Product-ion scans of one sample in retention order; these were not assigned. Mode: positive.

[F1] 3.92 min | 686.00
peak_mz: 430.77, 429.82, 428.80, 685.81, 358.38, 359.50, 360.44, 355.93, 354.75, 356.92
relative abundance: 999, 985, 806, 222, 197, 195, 191, 162, 97, 73

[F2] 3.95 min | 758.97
peak_mz: 298.47, 502.61, 428.66, 503.69, 358.23, 429.66, 740.58, 299.52, 534.48, 313.66
relative abundance: 999, 845, 452, 287, 175, 142, 122, 118, 90, 87

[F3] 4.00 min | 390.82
peak_mz: 148.87, 278.73, 166.62, 260.30, 278.10, 162.81, 390.90, 258.81
relative abundance: 999, 744, 499, 223, 122, 33, 30, 22

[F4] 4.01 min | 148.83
peak_mz: 148.75, 116.59, 134.38, 85.77, 130.55, 121.73, 119.79, 120.81, 117.49, 72.67
relative abundance: 999, 249, 137, 44, 36, 23, 22, 22, 21, 19

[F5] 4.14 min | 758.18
peak_mz: 298.46, 502.68, 428.78, 358.42, 280.83, 312.63, 414.68, 354.81, 740.40, 282.63
relative abundance: 999, 644, 387, 202, 93, 69, 53, 47, 41, 38

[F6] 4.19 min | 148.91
peak_mz: 148.83, 134.50, 116.53, 105.17, 72.59, 132.81, 146.99, 85.89, 131.80, 120.62
relative abundance: 999, 151, 133, 37, 33, 30, 28, 26, 24, 13

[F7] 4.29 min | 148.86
peak_mz: 148.81, 116.54, 104.78, 130.53, 132.49, 134.50, 72.70, 120.84, 106.68, 100.44
relative abundance: 999, 282, 94, 81, 53, 52, 34, 33, 20, 19

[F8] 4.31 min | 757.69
peak_mz: 298.38, 502.73, 358.38, 428.74, 266.69, 371.88, 312.08, 354.75, 221.06, 757.89
relative abundance: 999, 628, 447, 209, 96, 81, 77, 76, 63, 44

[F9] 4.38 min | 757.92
peak_mz: 298.38, 502.63, 428.67, 358.33, 757.96, 266.69, 280.64, 445.92, 680.35, 296.39
relative abundance: 999, 593, 501, 293, 104, 98, 75, 58, 50, 47

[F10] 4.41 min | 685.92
peak_mz: 429.77, 428.82, 430.75, 358.46, 359.46, 355.82, 360.54, 354.80, 685.85, 462.42
relative abundance: 999, 664, 617, 271, 195, 145, 139, 120, 116, 102

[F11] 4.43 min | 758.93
peak_mz: 298.44, 502.58, 428.82, 358.28, 503.65, 299.54, 280.84, 282.36, 429.78, 359.30
relative abundance: 999, 972, 383, 254, 230, 200, 196, 126, 121, 99

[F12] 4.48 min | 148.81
peak_mz: 148.86, 134.46, 116.45, 130.64, 131.36, 146.14, 72.77, 85.89, 80.45
relative abundance: 999, 358, 143, 104, 54, 42, 41, 29, 24

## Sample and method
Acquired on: LCQ Advantage
Study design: Pseudomonas aeruginosa PA14 was grown with or without the bile acid taurolithocholic acid (TLCA) to see how it alters specialized metabolism. Extracts were separated into fractions A-G and analysed by tandem MS, with media-only and media plus TLCA controls.
Treatment: untreated
Run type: medium control
Dataset: Biofilm inhibitor taurolithocholic acid alters colony morphology, specialized metabolism, and virulence of Pseudomonas aeruginosa
Keywords: Bile acids, biofilms, taurolithocholic acid
